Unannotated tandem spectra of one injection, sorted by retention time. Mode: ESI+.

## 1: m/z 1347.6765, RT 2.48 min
399.3238 (100);
381.3154 (37);
413.3067 (30);
417.3321 (27);
271.2065 (27);
435.3470 (26);
382.3182 (24);
400.3287 (23);
597.3958 (21);
163.0594 (19);
414.3032 (18);
255.2124 (17);
145.0511 (12);
418.3346 (11);
253.1922 (10);
729.4471 (9);
295.1000 (9);
598.4044 (9)

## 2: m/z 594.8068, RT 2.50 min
255.2103 (100);
140.1077 (70);
435.2734 (37);
256.2144 (35);
574.3734 (35);
161.1322 (21);
575.3754 (16);
576.3815 (15);
273.2183 (14);
436.2794 (12);
147.1195 (10);
162.1339 (9);
159.1180 (9);
141.1124 (9);
578.4022 (8);
546.3757 (8);
145.1009 (7);
592.3810 (5)

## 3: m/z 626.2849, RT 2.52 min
623.0275 (100);
624.0290 (29);
541.0063 (10);
622.0291 (5);
542.0065 (5);
540.0018 (5);
478.9893 (4)

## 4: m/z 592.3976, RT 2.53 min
255.2099 (100);
140.1072 (61);
574.3729 (32);
435.2723 (31);
161.1333 (20);
256.2146 (18);
576.3867 (15);
575.3808 (11);
436.2737 (11);
147.1143 (9);
159.1184 (9);
273.2203 (8);
253.1947 (8);
271.2083 (7);
164.1087 (7);
141.1117 (6);
255.1716 (6);
173.1364 (5)

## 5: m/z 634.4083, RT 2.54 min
574.3725 (100);
253.1970 (66);
575.3769 (34);
271.2071 (21);
545.3404 (18);
616.3841 (16);
157.1039 (13);
574.3078 (13);
546.3486 (9);
149.0996 (9);
576.3794 (8);
177.0574 (8);
556.3627 (7);
254.2001 (7);
131.0881 (7);
180.1400 (6);
107.0909 (6);
183.1212 (6)

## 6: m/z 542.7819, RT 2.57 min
414.3344 (100);
253.1976 (92);
157.1001 (83);
509.1483 (51);
533.7627 (50);
145.0513 (43);
159.1169 (39);
127.0408 (34);
251.1816 (30);
97.0299 (27);
534.2639 (27);
161.1301 (26);
96.0834 (25);
415.3389 (25);
147.1154 (24);
158.1114 (24);
471.1962 (24);
526.2594 (23)

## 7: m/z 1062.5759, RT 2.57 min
414.3350 (100);
163.0624 (47);
576.3896 (39);
145.0488 (37);
396.3306 (36);
415.3432 (32);
253.1933 (21);
416.3495 (20);
325.1107 (14);
127.0394 (14);
254.2049 (12);
397.3335 (11);
314.1340 (10);
901.4693 (8);
428.3205 (8);
900.4741 (8);
1028.5087 (8);
180.1419 (8)

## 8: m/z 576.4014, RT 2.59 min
253.1966 (100);
558.3794 (83);
157.1028 (32);
559.3808 (30);
271.2059 (20);
254.1983 (18);
433.2588 (18);
126.1286 (14);
147.1178 (13);
133.1035 (11);
171.1181 (10);
159.1188 (8);
114.0896 (8);
121.1025 (7);
145.1033 (7);
109.1021 (7);
143.0885 (6);
127.0401 (6)

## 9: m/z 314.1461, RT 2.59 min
177.0560 (100);
145.0295 (94);
121.0655 (59);
117.0351 (23);
149.0608 (21);
178.0607 (15);
103.0552 (13);
146.0339 (10);
122.0686 (6);
91.0550 (5);
93.0717 (5);
134.0380 (4)

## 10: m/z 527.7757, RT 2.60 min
253.1963 (100);
414.3410 (87);
157.1023 (64);
519.2674 (49);
126.1281 (45);
145.0490 (39);
518.7549 (38);
159.1178 (36);
147.1157 (31);
415.3425 (31);
271.2093 (29);
479.1396 (29);
107.0871 (28);
127.0388 (27);
254.2006 (26);
115.0419 (24);
143.0898 (24);
456.1985 (22)

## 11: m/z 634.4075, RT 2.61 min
574.3735 (100);
253.1962 (42);
575.3764 (36);
545.3472 (18);
271.2065 (16);
149.0975 (13);
433.2585 (12);
616.3843 (10);
254.1998 (9);
556.3638 (8);
157.1024 (7);
576.3809 (7);
546.3504 (6);
163.1130 (5);
131.0865 (5);
617.3887 (4)

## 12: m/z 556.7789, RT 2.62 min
526.7558 (100);
527.2581 (55);
456.1983 (44);
527.7579 (22);
149.0976 (22);
253.1952 (20);
456.7002 (19);
412.3206 (13);
518.2482 (12);
157.1023 (10);
517.7507 (10);
163.1130 (10);
131.0866 (8);
518.7490 (8);
528.2609 (7);
472.3412 (7);
271.2070 (6);
121.1014 (6)

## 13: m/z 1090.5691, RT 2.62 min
1030.5220 (100);
1031.5259 (51);
1032.5294 (17);
253.1959 (15);
145.0505 (10);
163.0623 (7);
365.2836 (6);
271.2059 (6);
149.0979 (6);
412.3219 (6);
383.2929 (5);
394.3116 (4);
325.1134 (4)

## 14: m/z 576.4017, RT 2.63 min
253.1961 (100);
558.3781 (91);
559.3810 (32);
157.1027 (27);
271.2066 (23);
254.1998 (20);
147.1179 (14);
114.0924 (12);
159.1179 (10);
126.1289 (9);
133.1025 (7);
433.2585 (7);
560.3831 (7);
171.1182 (6);
109.1019 (6);
396.3263 (6);
124.1134 (6);
145.1027 (5)

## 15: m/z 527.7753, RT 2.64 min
518.7584 (100);
519.2579 (65);
414.3364 (63);
456.1985 (51);
253.1960 (36);
519.7577 (24);
157.1026 (23);
456.6995 (20);
461.7424 (20);
415.3392 (18);
145.0509 (16);
479.1394 (15);
126.1292 (11);
147.1184 (11);
462.2441 (9);
127.0399 (9);
159.1185 (9);
133.1024 (8)

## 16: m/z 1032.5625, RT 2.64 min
414.3363 (100);
396.3260 (53);
576.3890 (41);
415.3401 (27);
253.1957 (24);
163.0612 (15);
397.3289 (15);
145.0507 (15);
577.3926 (14);
271.2059 (10);
325.1125 (8);
900.4976 (8);
870.4871 (7);
295.1034 (7);
115.0399 (5);
259.0830 (5);
1014.5276 (5);
133.0508 (5)

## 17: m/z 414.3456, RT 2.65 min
253.1962 (100);
396.3261 (97);
271.2066 (66);
157.1025 (36);
397.3290 (29);
159.1180 (21);
147.1180 (19);
254.2000 (17);
175.1132 (17);
121.1024 (12);
133.1021 (12);
272.2104 (12);
145.1030 (10);
126.1284 (10);
171.1187 (9);
197.1337 (8);
109.1022 (8);
114.0924 (8)

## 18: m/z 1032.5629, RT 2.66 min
414.3362 (100);
396.3260 (57);
576.3894 (40);
415.3398 (29);
253.1953 (27);
163.0613 (18);
145.0508 (18);
397.3283 (17);
577.3931 (14);
271.2062 (12);
295.1038 (8);
900.4974 (8);
325.1132 (7);
870.4885 (7);
115.0396 (7);
127.0398 (6);
1014.5309 (6);
133.0503 (6)

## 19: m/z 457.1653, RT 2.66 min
145.0510 (100);
127.0401 (67);
115.0404 (59);
97.0297 (52);
85.0293 (41);
133.0504 (23);
109.0295 (21);
241.0706 (19);
163.0623 (19);
295.1071 (8);
211.0622 (7);
99.0444 (7);
223.0628 (7);
193.0518 (6);
146.0546 (6);
259.0813 (5);
116.0441 (4)

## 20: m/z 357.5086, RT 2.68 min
237.0300 (100);
219.0192 (55);
279.0408 (32);
253.1951 (31);
98.9780 (28);
261.0307 (23);
157.1017 (22);
201.0077 (21);
159.1161 (16);
177.0114 (16);
158.9985 (15);
147.1172 (15);
345.0507 (14);
105.0715 (13);
146.9981 (13);
161.1337 (12);
238.0319 (12);
133.1031 (11)

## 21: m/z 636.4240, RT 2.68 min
576.3896 (100);
255.2123 (54);
577.3918 (42);
435.2731 (36);
149.0973 (23);
547.3649 (14);
256.2147 (11);
436.2781 (11);
273.2234 (10);
618.4007 (9);
163.1134 (9);
161.1331 (9);
558.3792 (8);
548.3698 (7);
578.3981 (7);
131.0856 (7);
619.4089 (5);
162.1295 (5)

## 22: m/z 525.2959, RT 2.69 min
414.3376 (100);
518.7595 (91);
456.1996 (85);
253.1964 (69);
519.2591 (46);
145.0511 (33);
479.1390 (26);
456.7005 (26);
415.3392 (25);
461.7441 (23);
157.1028 (22);
271.2079 (22);
115.0412 (19);
519.7545 (18);
126.1279 (16);
147.1181 (16);
159.1187 (15);
127.0406 (15)

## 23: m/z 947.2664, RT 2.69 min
639.1325 (100);
640.1361 (34);
207.0654 (34);
301.0350 (31);
621.1239 (17);
479.0992 (11);
485.0780 (10);
321.1017 (9);
208.0719 (8);
641.1346 (8);
313.0333 (8);
509.1121 (7);
622.1265 (6);
303.0874 (6);
97.0317 (5);
327.0504 (5);
507.0898 (5);
302.0393 (4)

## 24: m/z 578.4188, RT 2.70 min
576.3887 (100);
255.2119 (32);
560.3936 (21);
253.1960 (15);
558.3777 (11);
161.1337 (10);
561.3963 (8);
256.2159 (6);
435.2743 (6);
147.1182 (6);
114.0919 (5);
157.1030 (5);
273.2213 (4);
271.2073 (4);
159.1175 (4)

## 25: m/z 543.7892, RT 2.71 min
414.3369 (100);
474.3569 (85);
255.2114 (62);
416.3513 (59);
534.7714 (56);
161.1350 (46);
472.2106 (44);
145.0513 (43);
535.2738 (41);
273.2228 (39);
435.2723 (26);
127.0419 (25);
472.7143 (21);
97.0295 (19);
415.3388 (19);
475.3606 (19);
417.3589 (17);
535.7725 (16)

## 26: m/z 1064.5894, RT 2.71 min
1032.5387 (100);
1034.5516 (77);
1033.5406 (60);
416.3531 (55);
1035.5568 (39);
578.4020 (33);
145.0514 (25);
163.0616 (22);
398.3430 (19);
417.3555 (18);
273.2220 (17);
255.2111 (14);
325.1140 (14);
1036.5505 (13);
579.4097 (10);
414.3372 (10);
435.2717 (8);
127.0404 (6)

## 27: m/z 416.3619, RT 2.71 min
273.2217 (100);
161.1337 (99);
398.3411 (85);
414.3357 (76);
255.2109 (61);
274.2260 (23);
399.3430 (21);
147.1174 (19);
253.1962 (18);
396.3264 (18);
271.2059 (18);
256.2162 (15);
159.1180 (14);
126.1278 (13);
145.1012 (11);
114.0920 (10);
124.1126 (9);
162.1367 (9)

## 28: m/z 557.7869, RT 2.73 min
527.7634 (100);
457.2064 (59);
528.2648 (55);
457.7076 (26);
528.7667 (20);
519.2546 (13);
161.1342 (11);
518.7581 (10);
149.0973 (10);
458.2089 (9);
255.2120 (7);
519.7553 (6);
513.2490 (6);
414.3362 (6);
529.2675 (5);
548.7689 (5);
163.1133 (5);
131.0865 (5)

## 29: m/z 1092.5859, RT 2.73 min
1032.5404 (100);
1033.5430 (52);
1034.5474 (17);
163.0613 (6);
273.2222 (6);
255.2124 (6);
145.0511 (6)

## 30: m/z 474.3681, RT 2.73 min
273.2216 (100);
414.3364 (89);
161.1339 (33);
255.2118 (30);
385.3093 (26);
415.3396 (26);
274.2249 (18);
149.0977 (18);
396.3264 (15);
163.1133 (12);
456.3472 (10);
386.3138 (8);
256.2149 (7);
131.0857 (6);
147.1184 (5);
162.1328 (5);
397.3196 (5);
145.1020 (4)

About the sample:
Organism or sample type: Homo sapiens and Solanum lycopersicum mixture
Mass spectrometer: maXis
Preparation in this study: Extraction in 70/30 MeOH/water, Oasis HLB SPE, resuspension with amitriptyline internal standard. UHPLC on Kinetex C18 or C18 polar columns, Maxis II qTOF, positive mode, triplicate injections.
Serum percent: 0
Material: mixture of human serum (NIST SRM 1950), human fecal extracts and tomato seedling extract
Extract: 70/30 methanol/water, SPE Oasis HLB
Study: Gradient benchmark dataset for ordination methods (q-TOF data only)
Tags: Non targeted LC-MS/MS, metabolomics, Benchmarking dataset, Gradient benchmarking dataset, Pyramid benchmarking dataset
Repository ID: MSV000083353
